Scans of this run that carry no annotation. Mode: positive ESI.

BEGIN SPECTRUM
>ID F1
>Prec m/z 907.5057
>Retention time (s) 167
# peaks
907.508: 100
903.565: 3
904.551: 2
632.737: 2
177.110: 1
499.539: 1
905.332: 1
575.216: 1
741.280: 1
397.136: 1
446.174: 1
485.067: 1
501.688: 1
569.534: 1
527.358: 1
101.058: 1
696.553: 1
905.457: 1
513.174: 1
841.384: 1
287.174: 1
573.266: 1
189.108: 1
239.103: 1
471.680: 1
604.316: 1
527.514: 1
721.554: 1
233.139: 1
302.128: 1
498.208: 1
572.141: 1
637.255: 1
708.423: 1
901.322: 1
205.092: 1
END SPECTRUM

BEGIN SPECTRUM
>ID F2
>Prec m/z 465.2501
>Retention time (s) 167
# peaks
465.250: 100
462.241: 13
462.741: 9
463.245: 5
133.084: 5
454.259: 5
89.057: 3
177.113: 3
437.234: 1
393.211: 1
291.159: 1
455.261: 1
454.755: 1
449.234: 1
269.150: 1
463.747: 1
405.202: 1
194.098: 1
247.134: 1
178.113: 1
151.098: 1
188.102: 1
172.087: 1
349.181: 1
END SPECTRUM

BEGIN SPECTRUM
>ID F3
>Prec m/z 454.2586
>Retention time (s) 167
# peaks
89.056: 100
133.085: 66
177.112: 51
449.237: 40
393.208: 34
405.210: 32
437.234: 29
172.090: 24
361.180: 22
166.087: 20
349.181: 18
87.041: 17
101.056: 17
225.120: 16
269.152: 16
178.112: 14
411.187: 13
305.160: 11
391.192: 11
197.111: 11
454.262: 11
145.082: 10
305.190: 10
303.112: 10
217.105: 9
265.154: 9
362.183: 9
259.155: 8
150.079: 8
203.106: 8
180.098: 8
450.237: 8
181.093: 7
194.100: 7
245.064: 7
236.150: 7
END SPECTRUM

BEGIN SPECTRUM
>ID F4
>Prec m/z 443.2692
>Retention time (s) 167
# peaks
133.084: 100
89.056: 69
177.111: 43
139.085: 17
145.084: 16
283.171: 9
180.104: 9
268.101: 9
87.041: 8
155.098: 8
318.141: 8
189.115: 7
330.131: 7
317.141: 7
427.268: 7
441.233: 7
423.184: 6
195.116: 6
207.117: 6
348.116: 6
441.304: 6
99.083: 5
81.029: 5
124.080: 5
222.136: 5
377.705: 5
393.160: 5
424.269: 5
101.056: 5
161.100: 5
436.751: 5
88.047: 5
295.193: 5
328.199: 5
339.203: 5
187.101: 4
END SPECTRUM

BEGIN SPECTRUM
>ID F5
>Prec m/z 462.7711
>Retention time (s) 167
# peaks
133.083: 100
89.056: 85
177.112: 43
454.259: 26
134.089: 15
393.207: 15
145.084: 14
239.146: 13
440.725: 12
189.107: 11
101.057: 11
291.161: 11
183.112: 10
443.276: 9
283.176: 9
261.137: 9
446.332: 9
455.262: 8
327.200: 8
449.234: 8
187.096: 7
217.102: 7
440.222: 7
155.095: 7
277.166: 7
461.158: 7
99.044: 7
175.093: 7
223.135: 7
303.191: 7
225.123: 7
361.178: 7
269.145: 6
179.112: 6
418.214: 6
261.112: 6
END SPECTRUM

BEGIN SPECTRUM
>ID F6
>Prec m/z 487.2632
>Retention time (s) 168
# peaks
487.262: 100
484.254: 18
484.754: 9
476.273: 6
485.257: 4
89.056: 4
133.084: 3
476.771: 3
177.111: 1
437.239: 1
291.157: 1
485.756: 1
393.208: 1
269.153: 1
449.236: 1
481.268: 1
247.133: 1
477.265: 1
305.158: 1
313.173: 1
END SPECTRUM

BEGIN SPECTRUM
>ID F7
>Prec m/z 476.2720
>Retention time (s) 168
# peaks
133.085: 100
89.057: 86
177.111: 35
476.273: 27
437.240: 26
393.212: 21
349.184: 18
438.239: 16
449.239: 16
465.281: 12
166.089: 11
134.088: 11
415.154: 11
145.083: 10
405.216: 10
144.076: 10
225.121: 10
305.157: 10
217.104: 9
247.134: 9
361.179: 9
172.089: 8
466.294: 8
383.237: 8
291.123: 7
235.126: 7
236.147: 7
280.174: 6
188.103: 6
350.183: 6
306.161: 6
90.058: 5
87.042: 5
107.046: 5
371.230: 5
194.106: 5
END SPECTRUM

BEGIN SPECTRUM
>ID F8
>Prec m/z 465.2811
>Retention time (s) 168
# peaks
89.056: 100
133.085: 87
177.111: 54
462.737: 16
236.142: 15
134.087: 15
462.243: 13
101.055: 13
145.084: 12
139.085: 11
463.234: 11
214.132: 9
102.064: 8
279.123: 8
280.167: 7
415.264: 7
239.151: 7
454.267: 7
87.041: 6
215.130: 6
175.097: 5
283.176: 5
221.140: 5
321.197: 5
192.114: 5
415.235: 5
117.050: 5
189.110: 4
240.145: 4
432.144: 4
131.066: 4
275.155: 4
371.231: 4
295.176: 4
309.198: 4
221.091: 4
END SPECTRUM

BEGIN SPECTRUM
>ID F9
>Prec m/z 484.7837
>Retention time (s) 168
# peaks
476.278: 100
89.058: 71
133.083: 61
476.773: 39
465.274: 29
462.243: 26
291.174: 24
437.237: 23
393.212: 22
438.238: 16
178.116: 16
129.051: 16
483.258: 16
216.119: 14
293.078: 13
481.276: 13
449.181: 13
210.123: 12
432.752: 12
145.090: 12
335.189: 12
365.681: 12
305.160: 12
150.081: 11
295.149: 11
258.156: 11
349.181: 11
410.178: 11
361.189: 11
END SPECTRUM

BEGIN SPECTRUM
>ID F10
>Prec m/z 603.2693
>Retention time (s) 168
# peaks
415.164: 100
416.171: 19
245.068: 11
227.056: 7
417.174: 5
263.080: 5
209.054: 5
567.803: 4
337.104: 3
601.291: 3
305.166: 3
568.326: 2
433.175: 2
567.310: 2
180.103: 2
600.340: 2
261.132: 2
487.785: 2
547.754: 2
222.062: 2
289.065: 2
544.229: 2
568.811: 2
587.268: 2
250.049: 2
528.617: 2
362.155: 2
483.104: 2
495.750: 2
141.095: 1
177.115: 1
451.183: 1
456.202: 1
497.897: 1
508.717: 1
153.014: 1
END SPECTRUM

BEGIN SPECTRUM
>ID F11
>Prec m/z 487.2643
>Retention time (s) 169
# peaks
487.264: 100
133.084: 19
89.056: 14
484.253: 13
484.757: 11
177.113: 7
476.270: 4
485.251: 3
221.138: 3
101.056: 2
145.083: 2
134.086: 2
476.783: 2
87.040: 2
327.202: 2
291.162: 2
236.143: 1
283.177: 1
215.136: 1
214.131: 1
339.200: 1
233.141: 1
239.148: 1
161.101: 1
394.229: 1
107.067: 1
371.229: 1
217.103: 1
146.092: 1
131.066: 1
361.186: 1
485.174: 1
485.748: 1
225.131: 1
393.209: 1
465.283: 1
END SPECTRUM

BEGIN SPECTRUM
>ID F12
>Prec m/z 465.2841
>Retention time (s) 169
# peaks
133.083: 100
89.057: 62
177.111: 19
134.086: 15
236.145: 15
87.040: 14
183.112: 13
148.092: 12
283.179: 12
327.208: 12
280.169: 11
463.132: 11
463.235: 11
230.115: 10
239.153: 9
256.067: 9
86.050: 8
265.166: 8
384.247: 8
151.094: 8
447.327: 8
449.231: 7
192.120: 7
214.130: 7
321.166: 7
189.111: 7
191.110: 7
373.018: 7
126.075: 6
163.097: 6
166.069: 6
199.127: 6
309.189: 6
389.010: 6
462.745: 6
255.090: 6
END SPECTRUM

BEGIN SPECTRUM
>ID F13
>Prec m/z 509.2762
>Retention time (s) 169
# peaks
509.276: 100
506.268: 16
506.771: 11
507.269: 5
89.056: 4
498.282: 3
498.786: 2
349.182: 2
133.083: 2
449.248: 1
177.115: 1
437.230: 1
406.218: 1
507.766: 1
499.281: 1
283.179: 1
247.134: 1
436.722: 1
493.259: 1
245.073: 1
481.259: 1
393.222: 1
261.127: 1
482.270: 1
188.102: 1
282.161: 1
87.045: 1
116.067: 1
438.243: 1
END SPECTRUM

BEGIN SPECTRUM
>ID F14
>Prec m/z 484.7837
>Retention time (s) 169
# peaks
133.084: 100
89.057: 86
177.113: 33
101.059: 17
236.142: 14
145.084: 14
476.270: 13
283.173: 12
221.141: 12
239.149: 12
161.113: 9
199.126: 9
87.044: 8
258.167: 8
131.064: 8
134.088: 7
265.107: 7
139.085: 7
437.238: 6
347.141: 6
405.210: 6
476.769: 6
483.210: 6
470.231: 6
233.079: 6
327.197: 6
415.262: 6
189.112: 6
253.103: 5
349.187: 5
117.069: 5
283.065: 5
293.175: 5
394.234: 5
90.053: 5
180.108: 5
END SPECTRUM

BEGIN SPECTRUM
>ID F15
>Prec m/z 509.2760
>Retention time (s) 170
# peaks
509.275: 100
506.268: 16
506.768: 8
498.282: 5
507.273: 5
89.055: 4
498.788: 2
437.239: 2
133.083: 1
337.107: 1
481.264: 1
393.219: 1
349.188: 1
357.215: 1
499.284: 1
177.112: 1
335.184: 1
449.244: 1
476.283: 1
166.092: 1
265.151: 1
247.136: 1
317.158: 1
229.160: 1
291.160: 1
476.771: 1
436.205: 1
506.014: 1
END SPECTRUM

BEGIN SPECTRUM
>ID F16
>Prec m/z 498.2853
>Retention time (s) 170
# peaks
133.084: 100
89.056: 54
177.114: 25
437.236: 22
481.267: 20
393.211: 18
305.158: 17
166.092: 14
90.063: 11
405.209: 11
493.266: 11
261.131: 11
188.103: 11
239.149: 11
217.099: 10
449.255: 10
349.185: 9
478.220: 7
450.236: 7
487.296: 7
221.142: 7
210.117: 7
238.138: 6
371.241: 6
394.215: 6
325.200: 5
END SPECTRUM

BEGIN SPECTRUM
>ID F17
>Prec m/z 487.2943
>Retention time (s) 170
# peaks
133.085: 100
89.057: 80
177.113: 63
101.055: 19
131.070: 19
484.252: 19
145.084: 18
221.141: 16
265.167: 16
476.274: 12
124.077: 12
189.113: 10
170.105: 10
485.259: 10
148.089: 9
102.055: 9
180.101: 9
484.212: 9
371.224: 9
239.152: 8
471.271: 8
354.224: 8
183.113: 7
134.078: 7
411.013: 7
283.176: 6
384.241: 6
295.182: 6
214.087: 6
258.154: 6
357.217: 6
461.736: 6
282.101: 5
333.205: 5
474.218: 5
143.117: 5
END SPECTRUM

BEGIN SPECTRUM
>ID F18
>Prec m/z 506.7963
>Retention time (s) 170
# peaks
133.085: 100
498.285: 84
498.780: 62
177.116: 42
393.210: 33
89.054: 23
134.085: 19
221.139: 18
305.158: 18
481.266: 17
180.100: 16
145.086: 15
476.268: 15
484.243: 15
350.178: 13
476.794: 13
349.190: 12
504.275: 12
209.131: 11
438.248: 11
478.964: 11
161.104: 11
265.126: 11
335.195: 11
505.269: 11
83.047: 10
188.107: 10
348.156: 10
101.054: 10
158.993: 10
377.029: 9
405.215: 9
END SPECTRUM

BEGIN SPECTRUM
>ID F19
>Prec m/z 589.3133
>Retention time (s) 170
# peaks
589.314: 100
133.084: 17
586.809: 17
586.304: 17
587.312: 16
89.057: 15
587.813: 7
177.110: 7
261.140: 7
87.042: 5
331.178: 5
578.827: 4
578.325: 4
243.123: 4
579.338: 3
199.099: 3
175.092: 3
371.220: 3
188.105: 3
327.206: 2
111.044: 2
250.141: 2
349.180: 2
375.199: 2
586.590: 2
145.085: 2
217.088: 2
475.520: 2
365.137: 2
439.120: 2
294.172: 2
270.153: 2
317.192: 2
498.712: 2
503.282: 2
558.534: 2
END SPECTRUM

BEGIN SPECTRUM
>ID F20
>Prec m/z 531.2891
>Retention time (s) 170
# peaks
531.288: 100
528.281: 15
528.783: 8
520.298: 6
529.287: 4
520.800: 3
133.085: 3
89.058: 2
521.304: 1
177.112: 1
437.238: 1
493.262: 1
393.205: 1
481.264: 1
247.136: 1
144.075: 1
529.784: 1
525.285: 1
387.193: 1
349.186: 1
269.151: 1
261.128: 1
379.216: 1
529.232: 1
216.115: 1
END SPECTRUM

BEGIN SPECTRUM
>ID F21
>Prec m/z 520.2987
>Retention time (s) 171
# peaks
133.084: 100
89.056: 100
177.110: 56
437.237: 50
393.213: 40
520.299: 35
493.256: 30
449.230: 26
166.089: 21
101.058: 19
349.182: 19
214.138: 16
481.267: 16
87.041: 16
305.165: 15
145.087: 13
334.197: 13
188.102: 13
509.310: 13
438.238: 13
361.196: 12
247.129: 11
261.129: 11
309.199: 11
317.162: 10
477.277: 10
203.105: 10
217.111: 9
225.118: 9
194.101: 9
216.118: 9
415.250: 9
450.239: 9
517.255: 9
357.203: 8
498.784: 8
END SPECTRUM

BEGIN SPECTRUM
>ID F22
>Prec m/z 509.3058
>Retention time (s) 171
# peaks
133.085: 100
89.056: 62
177.111: 43
506.768: 23
221.138: 11
506.267: 11
283.175: 9
145.084: 8
498.788: 8
192.119: 8
189.115: 7
327.204: 7
181.046: 7
236.143: 7
265.162: 7
239.152: 6
101.057: 6
503.309: 6
131.072: 5
507.254: 5
493.264: 5
321.193: 5
225.145: 5
481.268: 5
507.294: 5
343.107: 5
415.253: 5
487.302: 5
283.151: 5
338.118: 4
352.856: 4
134.087: 4
470.793: 4
175.095: 4
245.153: 4
307.146: 4
END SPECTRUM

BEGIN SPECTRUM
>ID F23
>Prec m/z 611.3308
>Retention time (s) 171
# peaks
611.328: 100
609.328: 26
608.317: 22
608.817: 10
609.824: 9
133.084: 8
600.330: 7
89.056: 5
601.345: 5
177.113: 4
470.264: 4
471.271: 4
87.044: 3
486.260: 3
345.178: 3
600.837: 3
393.205: 2
283.180: 2
601.842: 2
349.188: 2
437.237: 2
606.231: 2
343.173: 2
261.130: 2
282.121: 2
602.342: 2
305.182: 2
175.094: 2
584.244: 1
337.102: 1
180.102: 1
281.146: 1
304.166: 1
515.200: 1
178.116: 1
435.480: 1
END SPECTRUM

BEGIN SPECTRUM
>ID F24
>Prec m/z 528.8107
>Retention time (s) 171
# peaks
133.085: 100
520.300: 95
181.048: 86
89.058: 69
520.797: 50
185.082: 43
521.300: 38
349.186: 34
182.045: 32
177.110: 32
481.262: 31
335.194: 26
525.279: 26
357.207: 22
438.240: 19
269.146: 19
493.265: 18
492.272: 18
166.091: 17
527.200: 17
117.088: 16
168.093: 16
87.038: 15
186.081: 15
437.239: 15
379.735: 15
221.125: 14
207.111: 13
216.144: 13
314.696: 13
439.111: 13
395.212: 12
END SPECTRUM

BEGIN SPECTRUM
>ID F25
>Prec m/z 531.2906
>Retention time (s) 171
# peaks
531.290: 100
528.279: 15
133.085: 12
528.785: 11
89.056: 8
520.801: 6
520.299: 6
529.285: 5
177.110: 4
181.050: 2
180.101: 1
529.198: 1
510.291: 1
101.058: 1
214.134: 1
481.263: 1
155.096: 1
493.259: 1
264.136: 1
337.107: 1
482.270: 1
134.093: 1
393.210: 1
302.174: 1
192.122: 1
145.085: 1
349.188: 1
131.070: 1
195.122: 1
437.244: 1
485.165: 1
222.142: 1
521.312: 1
475.106: 1
487.551: 1
181.107: 1
END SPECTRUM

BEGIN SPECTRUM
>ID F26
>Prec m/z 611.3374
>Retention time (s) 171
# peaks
133.085: 100
609.323: 78
608.320: 69
608.813: 37
177.113: 37
89.057: 36
600.330: 26
609.833: 22
470.266: 22
486.254: 19
337.108: 18
601.338: 17
600.831: 15
221.139: 12
243.122: 12
492.298: 11
345.186: 10
419.228: 10
471.275: 10
195.124: 10
283.175: 9
481.273: 9
239.149: 9
293.142: 9
393.208: 8
551.298: 8
567.833: 8
175.094: 8
261.129: 7
437.242: 7
90.063: 7
568.839: 7
371.223: 7
487.289: 7
134.091: 7
360.710: 7
END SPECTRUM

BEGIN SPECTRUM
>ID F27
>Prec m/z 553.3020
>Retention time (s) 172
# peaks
553.301: 100
550.291: 12
550.793: 7
542.314: 7
542.815: 4
551.305: 3
89.057: 2
133.085: 2
550.173: 2
525.281: 2
437.235: 1
221.131: 1
551.795: 1
305.191: 1
550.855: 1
269.137: 1
379.713: 1
378.202: 1
482.256: 1
551.167: 1
543.820: 1
520.309: 1
246.089: 1
424.260: 1
493.259: 1
528.261: 1
467.255: 1
479.254: 1
220.122: 1
435.878: 1
245.152: 1
END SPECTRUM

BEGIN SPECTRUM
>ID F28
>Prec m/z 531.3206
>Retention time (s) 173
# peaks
133.084: 100
89.057: 80
177.115: 54
528.784: 26
199.122: 21
101.057: 17
180.105: 17
529.258: 17
528.276: 16
337.112: 15
371.225: 13
181.051: 13
87.041: 12
148.076: 12
215.123: 12
221.147: 12
265.164: 11
404.181: 11
89.035: 10
513.277: 10
178.121: 10
155.096: 9
95.046: 9
109.059: 9
144.077: 9
157.087: 9
205.136: 9
222.140: 9
511.305: 9
520.303: 9
304.197: 8
305.101: 8
520.808: 8
176.073: 8
233.149: 8
258.157: 8
END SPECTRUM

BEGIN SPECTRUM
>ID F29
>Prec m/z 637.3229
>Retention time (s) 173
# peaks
637.323: 100
344.173: 34
634.346: 16
343.168: 13
345.178: 11
469.256: 10
633.839: 10
634.850: 8
512.240: 7
89.056: 5
133.084: 4
635.348: 4
177.110: 3
470.263: 3
468.253: 2
633.338: 2
513.250: 2
285.161: 1
471.268: 1
594.296: 1
325.207: 1
87.040: 1
329.157: 1
346.181: 1
239.143: 1
329.690: 1
211.121: 1
271.144: 1
178.111: 1
337.106: 1
395.179: 1
351.201: 1
221.148: 1
283.152: 1
316.193: 1
189.109: 1
END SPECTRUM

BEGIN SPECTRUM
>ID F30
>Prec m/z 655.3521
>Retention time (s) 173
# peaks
655.352: 100
338.107: 18
337.105: 15
652.843: 14
652.342: 11
644.361: 8
653.355: 8
89.057: 7
133.084: 5
653.845: 4
177.110: 4
239.148: 3
644.867: 2
339.107: 2
525.303: 2
645.370: 2
653.264: 2
332.185: 2
349.191: 1
608.331: 1
261.139: 1
219.121: 1
283.177: 1
437.229: 1
481.253: 1
630.821: 1
511.688: 1
305.161: 1
536.321: 1
338.160: 1
340.121: 1
342.202: 1
429.153: 1
565.617: 1
90.062: 1
393.213: 1
END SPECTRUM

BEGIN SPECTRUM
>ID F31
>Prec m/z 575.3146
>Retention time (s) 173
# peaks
575.315: 100
572.308: 11
572.809: 7
564.327: 6
564.817: 5
573.306: 4
89.057: 3
133.082: 2
365.143: 2
572.236: 2
337.102: 2
437.233: 2
261.128: 2
481.253: 1
531.127: 1
178.121: 1
177.112: 1
305.151: 1
338.126: 1
393.211: 1
422.156: 1
436.078: 1
552.947: 1
551.264: 1
272.139: 1
525.299: 1
458.714: 1
262.151: 1
302.059: 1
180.099: 1
277.100: 1
318.193: 1
187.095: 1
466.713: 1
222.143: 1
END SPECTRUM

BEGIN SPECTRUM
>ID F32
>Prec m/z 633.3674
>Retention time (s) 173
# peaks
344.174: 100
343.167: 56
133.084: 44
469.253: 40
177.114: 32
89.057: 26
512.241: 20
630.335: 18
631.328: 16
630.818: 15
345.178: 13
181.052: 12
371.220: 12
239.146: 10
631.849: 10
470.271: 9
630.296: 9
285.163: 9
221.137: 9
415.259: 8
195.126: 8
155.072: 7
178.110: 7
283.174: 7
180.099: 6
294.175: 6
317.134: 6
622.357: 6
337.107: 6
613.299: 6
243.126: 6
115.078: 6
131.073: 6
263.147: 6
175.094: 6
223.161: 6
END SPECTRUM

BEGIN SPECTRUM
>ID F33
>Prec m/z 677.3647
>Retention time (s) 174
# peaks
677.363: 100
674.352: 16
674.856: 14
365.136: 12
675.359: 10
337.102: 8
89.056: 7
666.374: 6
133.082: 5
366.145: 4
666.870: 3
437.241: 3
667.375: 3
239.148: 2
668.393: 2
338.107: 2
667.883: 2
177.114: 2
547.302: 2
482.260: 2
305.158: 2
569.316: 1
347.172: 1
287.149: 1
481.261: 1
631.374: 1
295.164: 1
331.176: 1
335.206: 1
225.119: 1
87.042: 1
525.785: 1
221.140: 1
261.124: 1
515.102: 1
217.104: 1
END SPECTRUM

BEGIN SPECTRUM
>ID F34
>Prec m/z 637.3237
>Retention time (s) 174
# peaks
637.321: 100
344.175: 36
343.167: 23
633.840: 13
634.340: 10
469.262: 10
89.059: 7
512.238: 7
470.260: 6
634.851: 6
345.176: 5
133.086: 4
513.235: 4
635.323: 4
177.111: 3
468.248: 3
436.267: 3
633.339: 3
166.092: 2
295.188: 2
134.087: 2
180.106: 2
634.298: 2
177.129: 2
494.543: 2
499.067: 2
199.103: 2
344.123: 2
345.114: 2
277.136: 2
476.172: 2
382.722: 2
462.738: 2
469.306: 2
316.172: 1
389.051: 1
END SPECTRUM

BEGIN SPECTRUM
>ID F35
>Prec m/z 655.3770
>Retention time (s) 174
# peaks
337.106: 100
338.107: 61
89.056: 55
652.338: 51
133.085: 43
177.112: 33
652.853: 27
327.200: 22
653.335: 18
287.157: 13
221.141: 13
644.367: 13
243.124: 12
371.233: 11
644.860: 10
252.156: 10
339.119: 10
337.196: 10
288.158: 9
137.056: 9
333.184: 9
463.247: 8
175.094: 8
87.039: 8
459.296: 8
283.180: 8
316.707: 8
305.157: 7
195.122: 7
481.255: 7
265.169: 7
645.853: 7
179.112: 7
653.751: 7
316.188: 7
499.286: 7
END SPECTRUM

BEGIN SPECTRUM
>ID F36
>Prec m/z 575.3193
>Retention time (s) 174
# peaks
575.313: 100
133.084: 28
89.057: 23
337.108: 13
572.802: 9
572.305: 8
101.056: 7
177.110: 7
366.140: 6
203.111: 5
87.041: 4
453.188: 4
133.066: 4
365.139: 4
285.105: 4
549.233: 4
239.152: 4
307.180: 4
481.256: 4
178.111: 3
137.979: 3
451.996: 3
415.254: 3
218.054: 3
171.111: 3
179.003: 3
573.323: 3
155.101: 3
358.216: 3
111.078: 3
188.099: 3
283.176: 3
367.185: 3
568.628: 3
145.056: 3
164.917: 3
END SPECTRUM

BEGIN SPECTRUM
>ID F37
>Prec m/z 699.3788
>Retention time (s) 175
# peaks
699.377: 100
696.369: 23
696.869: 23
697.374: 15
688.381: 12
697.873: 8
689.384: 5
89.057: 4
688.885: 4
525.290: 4
177.111: 4
437.238: 3
133.084: 3
689.902: 3
265.165: 2
644.006: 2
305.154: 2
371.231: 2
155.070: 2
283.183: 2
468.279: 2
697.289: 2
327.202: 1
481.246: 1
696.295: 1
481.197: 1
477.727: 1
287.151: 1
196.111: 1
349.177: 1
394.231: 1
485.300: 1
674.866: 1
321.709: 1
END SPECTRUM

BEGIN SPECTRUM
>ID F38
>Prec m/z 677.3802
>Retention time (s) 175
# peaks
133.084: 100
674.357: 74
365.141: 64
89.057: 57
674.864: 56
177.111: 31
337.107: 27
675.350: 26
134.088: 23
131.067: 19
675.871: 18
558.839: 16
265.166: 15
101.058: 14
195.124: 14
305.154: 13
261.132: 13
419.221: 13
666.368: 13
371.236: 12
175.093: 12
470.768: 12
331.191: 11
463.244: 10
189.112: 10
393.226: 10
239.146: 9
454.799: 9
493.371: 9
666.860: 9
221.135: 9
375.206: 9
404.742: 9
149.063: 8
222.139: 8
243.116: 8
END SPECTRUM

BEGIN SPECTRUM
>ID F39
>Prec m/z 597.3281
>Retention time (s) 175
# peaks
597.329: 100
594.318: 22
594.823: 19
407.064: 14
283.156: 13
389.050: 11
133.085: 10
595.355: 10
586.334: 10
89.058: 9
284.083: 9
180.096: 7
134.088: 6
409.058: 6
586.829: 6
595.332: 6
301.103: 6
460.156: 6
371.082: 6
403.108: 6
233.067: 5
244.164: 5
346.226: 5
337.101: 5
207.087: 5
299.106: 5
408.056: 5
484.576: 5
531.638: 5
259.121: 5
419.230: 5
167.154: 5
375.135: 5
559.264: 5
385.173: 5
393.226: 5
END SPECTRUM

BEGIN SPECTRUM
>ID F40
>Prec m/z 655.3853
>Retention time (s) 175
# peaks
338.111: 100
337.108: 90
133.081: 43
239.145: 32
177.114: 25
89.060: 24
619.348: 20
402.220: 18
175.097: 17
287.142: 17
379.175: 17
449.170: 16
652.354: 16
385.194: 15
449.138: 15
644.357: 15
445.228: 14
480.130: 13
419.245: 13
518.119: 13
263.146: 12
327.206: 12
533.045: 12
319.197: 12
331.184: 12
503.315: 12
646.380: 11
552.227: 11
644.873: 11
145.085: 10
459.284: 10
494.050: 10
589.231: 10
653.332: 10
179.116: 10
180.099: 10
END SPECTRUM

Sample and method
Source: Homo sapiens
Acquired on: maXis
Clinical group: healthy
Material: feces
Project: DrugMetabolism
Repository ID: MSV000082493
